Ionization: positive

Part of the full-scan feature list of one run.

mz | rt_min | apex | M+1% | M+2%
185.923 | 7.11 | 3.0e1 | - | -
182.963 | 7.13 | 3.8e1 | - | -
130.965 | 7.14 | 2.7e1 | - | -
114.967 | 7.18 | 3.1e1 | - | -
142.985 | 7.23 | 3.2e1 | - | -
130.967 | 7.23 | 3.1e1 | - | -
184.924 | 7.23 | 2.7e1 | - | -
111.018 | 7.26 | 1.2e2 | - | -
154.967 | 7.26 | 4.2e1 | - | -
112.016 | 7.28 | 6.6e1 | - | -
181.923 | 7.36 | 2.6e1 | - | -
187.922 | 7.38 | 4.3e1 | - | -
185.923 | 7.38 | 3.6e1 | - | -
140.952 | 7.40 | 7.4e1 | - | -
140.990 | 7.47 | 6.5e1 | - | -
140.994 | 7.57 | 6.2e1 | - | -
108.962 | 7.67 | 2.6e1 | - | -
133.974 | 7.70 | 5.0e1 | - | -
184.985 | 7.77 | 8.2e1 | - | -
140.989 | 7.77 | 7.4e1 | - | -
154.967 | 7.77 | 4.2e1 | - | -
112.957 | 7.77 | 3.7e1 | - | -
100.957 | 7.77 | 2.9e1 | - | -
141.959 | 7.79 | 8.7e1 | - | -
135.969 | 7.79 | 3.0e1 | - | -
142.992 | 7.84 | 2.8e1 | - | -
138.980 | 7.86 | 7.6e1 | - | -
111.017 | 7.96 | 1.8e2 | - | -
145.953 | 7.96 | 7.6e1 | - | -
101.008 | 7.96 | 5.8e1 | - | -
182.963 | 7.96 | 3.1e1 | - | -
111.519 | 7.96 | 2.7e1 | - | -
184.987 | 8.01 | 6.3e1 | - | -
111.018 | 8.03 | 1.4e2 | - | -
133.974 | 8.06 | 5.9e1 | - | -
186.963 | 8.08 | 7.9e1 | - | -
114.963 | 8.08 | 3.4e1 | - | -
114.968 | 8.09 | 3.1e1 | - | -
178.988 | 8.09 | 2.8e1 | - | -
243.885 | 8.13 | 3.3e1 | - | -
135.970 | 8.15 | 3.0e1 | - | -
119.957 | 8.15 | 2.7e1 | - | -
158.961 | 8.31 | 1.3e2 | - | -
186.968 | 8.35 | 7.4e1 | - | -
125.964 | 8.35 | 3.3e1 | - | -
182.961 | 8.37 | 3.0e1 | - | -
142.989 | 8.40 | 3.4e1 | - | -
112.959 | 8.40 | 3.0e1 | - | -
128.952 | 8.42 | 3.1e1 | - | -
100.957 | 8.43 | 3.0e1 | - | -
154.965 | 8.57 | 3.6e1 | - | -
114.968 | 8.62 | 2.9e1 | - | -
184.924 | 8.64 | 2.7e1 | - | -
187.924 | 8.67 | 4.2e1 | - | -
186.968 | 8.69 | 8.1e1 | - | -
140.991 | 8.71 | 7.4e1 | - | -
182.963 | 8.71 | 2.9e1 | - | -
154.967 | 8.77 | 4.0e1 | - | -
119.957 | 8.77 | 2.7e1 | - | -
111.017 | 8.83 | 1.6e2 | - | -
112.015 | 8.83 | 8.1e1 | - | -
243.879 | 8.88 | 3.2e1 | - | -
142.989 | 8.89 | 2.9e1 | - | -
125.965 | 8.91 | 4.4e1 | - | -
113.963 | 9.03 | 1.2e2 | - | -
141.959 | 9.03 | 8.9e1 | 19 | -
135.969 | 9.03 | 2.9e1 | - | -
486.095 | 9.05 | 2.8e1 | - | -
467.224 | 9.06 | 3.7e1 | - | -
325.033 | 9.06 | 3.5e1 | - | -
112.958 | 9.15 | 2.9e1 | - | -
108.961 | 9.18 | 2.7e1 | - | -
418.218 | 9.20 | 2.0e2 | 30 | -
474.245 | 9.20 | 1.9e2 | - | -
489.102 | 9.20 | 1.4e2 | 29 | 38
323.038 | 9.20 | 8.8e1 | - | -
267.119 | 9.20 | 7.7e1 | - | -
140.951 | 9.20 | 5.8e1 | - | -
432.235 | 9.20 | 5.3e1 | 29 | -
790.372 | 9.20 | 4.1e1 | - | -
325.038 | 9.20 | 4.1e1 | - | -
387.174 | 9.22 | 1.2e3 | 32 | 6
121.064 | 9.22 | 1.9e2 | - | -
466.218 | 9.22 | 1.6e2 | 30 | -
404.202 | 9.22 | 1.4e2 | 25 | -
105.069 | 9.22 | 1.1e2 | - | -
488.255 | 9.22 | 7.6e1 | - | -
281.099 | 9.22 | 4.1e1 | - | -
222.049 | 9.22 | 4.1e1 | 24 | -
409.160 | 9.22 | 3.7e1 | - | -
369.167 | 9.22 | 3.5e1 | - | -
385.159 | 9.22 | 3.1e1 | - | -
471.246 | 9.22 | 2.6e1 | - | -
102.507 | 9.22 | 2.6e1 | - | -
182.961 | 9.34 | 3.3e1 | - | -
184.922 | 9.34 | 2.7e1 | - | -
112.959 | 9.35 | 2.9e1 | - | -
128.952 | 9.37 | 2.6e1 | - | -
140.993 | 9.47 | 6.0e1 | - | -
114.965 | 9.47 | 2.6e1 | - | -
154.965 | 9.57 | 3.2e1 | - | -
100.957 | 9.59 | 2.7e1 | - | -
154.968 | 9.61 | 4.0e1 | - | -
125.967 | 9.61 | 3.3e1 | - | -
185.923 | 9.61 | 2.7e1 | - | -
125.963 | 9.66 | 3.5e1 | - | -
140.954 | 9.69 | 5.6e1 | - | -
187.922 | 9.73 | 3.9e1 | - | -
243.887 | 9.73 | 3.2e1 | - | -
111.018 | 9.74 | 1.8e2 | - | -
243.883 | 9.74 | 3.9e1 | - | -
112.957 | 9.76 | 2.7e1 | - | -
112.015 | 9.79 | 8.3e1 | - | -
147.940 | 9.83 | 2.6e1 | - | -
140.992 | 9.86 | 6.5e1 | - | -
241.883 | 9.88 | 3.0e1 | - | -
154.966 | 9.90 | 3.3e1 | - | -
114.963 | 9.93 | 2.6e1 | - | -
241.879 | 9.96 | 3.2e1 | - | -
125.965 | 9.98 | 3.7e1 | - | -
114.966 | 10.07 | 2.6e1 | - | -
243.883 | 10.12 | 4.4e1 | - | -
100.959 | 10.12 | 2.8e1 | - | -
185.921 | 10.15 | 2.8e1 | - | -
154.969 | 10.20 | 3.0e1 | - | -
346.292 | 10.22 | 5.4e1 | 26 | -
139.986 | 10.22 | 5.2e1 | - | -
191.177 | 10.24 | 8.5e1 | 15 | -
135.115 | 10.24 | 5.5e1 | - | -
253.213 | 10.25 | 5.6e1 | - | -
162.989 | 10.25 | 2.9e1 | - | -
241.883 | 10.27 | 3.1e1 | - | -
112.016 | 10.32 | 8.1e1 | - | -
390.315 | 10.32 | 5.5e1 | - | -
135.119 | 10.32 | 4.5e1 | - | -
376.301 | 10.34 | 6.8e1 | - | -
191.180 | 10.36 | 5.6e1 | - | -
186.983 | 10.46 | 4.1e1 | - | -
149.935 | 10.49 | 2.6e1 | - | -
140.991 | 10.51 | 7.2e1 | - | -
147.930 | 10.53 | 2.7e1 | - | -
111.018 | 10.56 | 1.7e2 | - | -
112.016 | 10.56 | 7.1e1 | - | -
243.883 | 10.59 | 4.8e1 | - | -
354.284 | 10.59 | 3.1e1 | - | -
354.278 | 10.61 | 3.8e1 | - | -
187.923 | 10.63 | 4.3e1 | - | -
135.971 | 10.63 | 3.0e1 | - | -
186.970 | 10.70 | 6.7e1 | - | -
147.939 | 10.73 | 3.4e1 | - | -
140.951 | 10.83 | 3.0e1 | - | -
100.958 | 10.85 | 3.1e1 | - | -
241.885 | 10.90 | 3.3e1 | - | -
154.965 | 10.92 | 3.2e1 | - | -
141.960 | 10.95 | 6.9e1 | - | -
241.880 | 10.98 | 3.2e1 | - | -
184.986 | 11.00 | 5.7e1 | - | -
111.017 | 11.21 | 3.0e2 | - | -
112.015 | 11.21 | 1.3e2 | - | -
111.520 | 11.21 | 4.3e1 | - | -
182.960 | 11.22 | 3.3e1 | - | -
140.990 | 11.26 | 6.9e1 | - | -
187.924 | 11.32 | 3.5e1 | - | -
186.972 | 11.36 | 4.9e1 | - | -
141.959 | 11.38 | 7.6e1 | - | -
142.990 | 11.38 | 2.7e1 | - | -
140.995 | 11.39 | 5.9e1 | - | -
241.885 | 11.43 | 3.7e1 | - | -
140.988 | 11.44 | 6.3e1 | - | -
112.015 | 11.46 | 7.0e1 | - | -
140.951 | 11.48 | 2.9e1 | - | -
185.922 | 11.49 | 3.0e1 | - | -
182.963 | 11.51 | 2.9e1 | - | -
142.993 | 11.55 | 2.6e1 | - | -
145.954 | 11.56 | 7.4e1 | - | -
140.990 | 11.73 | 6.5e1 | - | -
182.962 | 11.75 | 3.1e1 | - | -
243.884 | 11.80 | 5.1e1 | - | -
140.993 | 11.85 | 5.3e1 | - | -
187.922 | 11.94 | 2.5e1 | - | -
147.936 | 11.97 | 3.2e1 | - | -
140.993 | 12.02 | 5.7e1 | - | -
528.406 | 12.04 | 5.8e1 | - | -
484.379 | 12.07 | 5.0e1 | - | -
440.351 | 12.07 | 4.5e1 | - | -
243.880 | 12.11 | 5.0e1 | 25 | -
141.958 | 12.12 | 6.1e1 | - | -
186.976 | 12.12 | 3.8e1 | - | -
241.884 | 12.16 | 3.3e1 | - | -
243.885 | 12.19 | 5.6e1 | - | -
158.963 | 12.21 | 3.2e1 | - | -
111.519 | 12.21 | 2.6e1 | - | -
111.017 | 12.23 | 2.0e2 | - | -
187.926 | 12.26 | 3.0e1 | - | -
139.987 | 12.28 | 5.1e1 | - | -
182.964 | 12.29 | 3.4e1 | - | -
100.959 | 12.31 | 3.1e1 | - | -
133.974 | 12.34 | 4.7e1 | - | -
101.070 | 12.41 | 2.9e1 | - | -
135.971 | 12.50 | 2.8e1 | - | -
147.932 | 12.51 | 2.7e1 | - | -
241.885 | 12.51 | 2.6e1 | - | -
100.957 | 12.53 | 2.8e1 | - | -
371.093 | 12.58 | 4.2e1 | - | -
138.979 | 12.60 | 8.1e1 | - | -
371.100 | 12.60 | 4.5e1 | - | -
149.022 | 12.62 | 7.1e1 | - | -
101.965 | 12.63 | 4.6e1 | - | -
279.158 | 12.63 | 4.1e1 | 20 | -
276.048 | 12.63 | 3.1e1 | - | -
245.877 | 12.63 | 2.9e1 | - | -
291.884 | 12.70 | 2.6e1 | - | -
147.936 | 12.82 | 3.4e1 | - | -
241.883 | 12.87 | 3.0e1 | - | -
101.506 | 12.91 | 7.5e1 | - | -
149.933 | 13.06 | 2.8e1 | - | -
182.959 | 13.14 | 4.8e1 | - | -
245.879 | 13.18 | 2.6e1 | - | -
141.959 | 13.19 | 6.1e1 | - | -
112.015 | 13.21 | 8.8e1 | - | -
111.519 | 13.23 | 2.7e1 | - | -
142.989 | 13.30 | 2.9e1 | - | -
140.993 | 13.31 | 6.1e1 | - | -
137.964 | 13.35 | 2.6e1 | - | -
147.939 | 13.40 | 3.0e1 | - | -
245.876 | 13.43 | 3.0e1 | - | -
149.934 | 13.52 | 2.8e1 | - | -
243.884 | 13.59 | 6.2e1 | - | -
186.980 | 13.62 | 3.3e1 | - | -
141.957 | 13.65 | 5.5e1 | - | -
241.884 | 13.65 | 2.6e1 | - | -
282.279 | 13.67 | 2.7e1 | - | -
139.987 | 13.69 | 4.4e1 | - | -
186.978 | 13.69 | 3.6e1 | - | -
250.863 | 13.69 | 2.6e1 | - | -
746.561 | 13.84 | 5.3e1 | 54 | -
790.584 | 13.84 | 3.4e1 | - | -
702.529 | 13.89 | 9.5e1 | 40 | 17
141.960 | 13.91 | 3.8e1 | - | -
658.507 | 13.94 | 9.7e1 | 44 | -
245.882 | 13.99 | 2.8e1 | - | -
615.487 | 14.03 | 2.9e1 | - | -
147.935 | 14.03 | 2.9e1 | - | -
570.455 | 14.05 | 9.5e1 | 28 | 10
571.452 | 14.06 | 2.6e1 | 35 | -
371.099 | 14.08 | 2.7e1 | - | -
526.426 | 14.10 | 9.4e1 | 32 | -
445.117 | 14.11 | 8.1e1 | 40 | -
494.168 | 14.11 | 5.1e1 | - | -
495.176 | 14.11 | 2.9e1 | - | -
482.403 | 14.13 | 6.1e1 | - | -
297.078 | 14.13 | 4.1e1 | - | -
452.392 | 14.13 | 2.6e1 | - | -
702.535 | 14.16 | 6.7e1 | - | -
139.986 | 14.16 | 4.2e1 | - | -
614.480 | 14.25 | 1.1e2 | - | -
140.998 | 14.27 | 4.3e1 | - | -
526.430 | 14.33 | 7.5e1 | 36 | -
140.992 | 14.33 | 4.8e1 | - | -
571.466 | 14.33 | 2.9e1 | - | -
133.972 | 14.33 | 2.8e1 | - | -
655.276 | 14.35 | 3.7e1 | - | -
482.400 | 14.40 | 4.9e1 | 29 | -
147.938 | 14.40 | 3.4e1 | - | -
149.933 | 14.40 | 2.9e1 | - | -
186.980 | 14.42 | 2.8e1 | - | -
438.372 | 14.45 | 2.8e1 | - | -
658.506 | 14.49 | 4.6e1 | - | -
655.280 | 14.49 | 4.5e1 | 55 | -
243.881 | 14.50 | 6.0e1 | - | -
367.188 | 14.54 | 2.9e1 | - | -
112.016 | 14.64 | 8.0e1 | - | -
256.262 | 14.66 | 1.3e2 | 21 | -
526.431 | 14.66 | 4.7e1 | - | -
140.993 | 14.67 | 3.8e1 | - | -
427.372 | 14.69 | 6.8e1 | - | -
147.935 | 14.69 | 2.9e1 | - | -
245.878 | 14.78 | 2.7e1 | - | -
270.277 | 14.86 | 1.4e2 | - | -
243.881 | 14.86 | 6.9e1 | 26 | 49
658.502 | 14.86 | 3.4e1 | - | -
282.276 | 14.91 | 3.2e2 | 23 | -
147.931 | 14.95 | 3.5e1 | - | -
702.530 | 14.98 | 2.7e1 | - | -
184.987 | 15.03 | 4.0e1 | - | -
614.486 | 15.03 | 3.4e1 | - | -
614.476 | 15.07 | 3.5e1 | - | -
101.965 | 15.08 | 3.6e1 | - | -
621.263 | 15.12 | 1.3e2 | - | -
182.961 | 15.12 | 8.7e1 | - | -
620.263 | 15.12 | 4.1e1 | - | -
100.507 | 15.13 | 3.6e2 | - | -
111.017 | 15.13 | 2.3e2 | - | -
100.011 | 15.13 | 8.5e1 | - | -
111.519 | 15.13 | 2.9e1 | - | -
243.885 | 15.15 | 9.9e1 | - | -
112.016 | 15.15 | 8.9e1 | - | -
101.009 | 15.15 | 5.5e1 | - | -
139.985 | 15.15 | 3.8e1 | - | -
658.515 | 15.20 | 2.8e1 | - | -
115.964 | 15.22 | 1.9e2 | 6 | 52
133.975 | 15.22 | 6.4e1 | - | -
145.956 | 15.22 | 5.2e1 | - | -
141.958 | 15.22 | 5.1e1 | - | -
113.964 | 15.22 | 4.9e1 | - | -
243.881 | 15.24 | 1.1e2 | - | -
101.507 | 15.24 | 6.5e1 | - | -
184.984 | 15.25 | 5.0e1 | - | -
138.978 | 15.27 | 1.1e2 | - | -
245.880 | 15.27 | 5.7e1 | - | -
427.371 | 15.27 | 3.1e1 | - | -
338.334 | 15.29 | 3.1e1 | - | -
614.486 | 15.29 | 2.9e1 | - | -
526.421 | 15.30 | 3.1e1 | - | -
715.190 | 15.34 | 2.6e1 | - | -
569.183 | 15.35 | 3.2e1 | - | -
371.099 | 15.37 | 1.1e2 | 41 | -
554.175 | 15.37 | 1.1e2 | 42 | 39
537.153 | 15.37 | 3.5e1 | - | -
658.505 | 15.39 | 2.7e1 | - | -
243.883 | 15.42 | 9.8e1 | - | -
147.933 | 15.46 | 4.8e1 | - | -
138.979 | 15.47 | 7.0e1 | - | -
570.456 | 15.51 | 3.9e1 | - | -
141.957 | 15.51 | 3.8e1 | - | -
271.269 | 15.52 | 1.1e3 | 25 | 4
240.266 | 15.54 | 5.0e1 | - | -
614.480 | 15.54 | 3.5e1 | - | -
282.279 | 15.56 | 3.0e1 | - | -
715.189 | 15.61 | 2.8e1 | - | -
102.086 | 15.63 | 2.7e1 | - | -
149.931 | 15.66 | 5.0e1 | - | -
245.877 | 15.68 | 3.8e1 | - | -
485.413 | 15.68 | 2.8e1 | - | -
338.338 | 15.73 | 4.6e2 | 28 | 5
384.342 | 15.73 | 2.7e2 | 26 | -
111.018 | 15.73 | 2.1e2 | - | -
484.403 | 15.73 | 7.9e1 | - | -
406.331 | 15.73 | 3.7e1 | - | -
482.398 | 15.73 | 2.9e1 | - | -
669.291 | 15.76 | 3.5e1 | - | -
482.405 | 15.76 | 2.6e1 | - | -
570.449 | 15.78 | 3.8e1 | 38 | -
144.980 | 15.78 | 3.4e1 | - | -
427.373 | 15.78 | 2.6e1 | - | -
133.972 | 15.80 | 2.6e1 | - | -
408.925 | 15.85 | 8.4e1 | - | -
410.919 | 15.85 | 4.1e1 | - | -
409.915 | 15.85 | 2.8e1 | - | -
658.493 | 15.85 | 2.8e1 | - | -
391.281 | 15.87 | 3.5e1 | - | -
536.157 | 15.95 | 3.6e1 | 50 | -
339.348 | 15.95 | 3.2e1 | - | -
170.096 | 15.95 | 2.9e1 | - | -
149.933 | 15.97 | 5.2e1 | - | -
143.956 | 15.97 | 4.4e1 | - | -
284.291 | 16.02 | 2.6e2 | 19 | -
147.933 | 16.02 | 4.9e1 | - | -
570.455 | 16.04 | 3.1e1 | - | -
536.167 | 16.05 | 3.2e1 | - | -
149.931 | 16.07 | 4.7e1 | - | -
310.307 | 16.09 | 4.6e2 | - | -
144.983 | 16.09 | 2.9e1 | - | -
271.268 | 16.14 | 3.1e1 | - | -
245.877 | 16.14 | 3.1e1 | - | -
336.322 | 16.24 | 1.0e2 | - | -
102.090 | 16.27 | 4.5e1 | - | -
147.932 | 16.29 | 5.5e1 | - | -
628.192 | 16.32 | 3.9e1 | - | -
144.983 | 16.43 | 3.2e1 | - | -
149.932 | 16.44 | 4.8e1 | - | -
101.070 | 16.51 | 2.7e2 | - | -
102.091 | 16.68 | 3.1e1 | - | -
391.282 | 16.73 | 1.3e2 | - | -
149.022 | 16.73 | 2.7e1 | - | -
610.185 | 16.94 | 7.3e1 | 25 | 43
536.165 | 17.06 | 1.6e2 | 51 | 31
339.345 | 17.06 | 9.1e1 | - | -
338.338 | 17.07 | 4.4e2 | - | -
102.085 | 17.07 | 3.8e1 | - | -
228.195 | 17.09 | 1.4e2 | - | -
226.175 | 17.09 | 5.2e1 | - | -
149.930 | 17.12 | 2.6e1 | - | -
144.982 | 17.23 | 3.3e1 | - | -
147.931 | 17.50 | 3.4e1 | - | -
102.126 | 17.60 | 8.1e1 | 14 | -
102.091 | 17.62 | 9.4e1 | - | -
401.282 | 17.70 | 2.6e1 | - | -
226.951 | 17.74 | 9.6e1 | - | -
430.909 | 17.77 | 4.4e1 | - | -
236.966 | 17.77 | 3.0e1 | - | -
147.932 | 17.79 | 2.7e1 | - | -
494.803 | 17.82 | 1.3e2 | - | -
105.961 | 17.82 | 8.9e1 | - | -
306.888 | 17.84 | 2.1e2 | - | -
248.862 | 17.84 | 1.6e2 | - | -
100.012 | 17.84 | 1.5e2 | - | -
103.960 | 17.84 | 1.4e2 | - | -
289.884 | 17.84 | 1.3e2 | - | -
146.983 | 17.84 | 5.9e1 | - | -
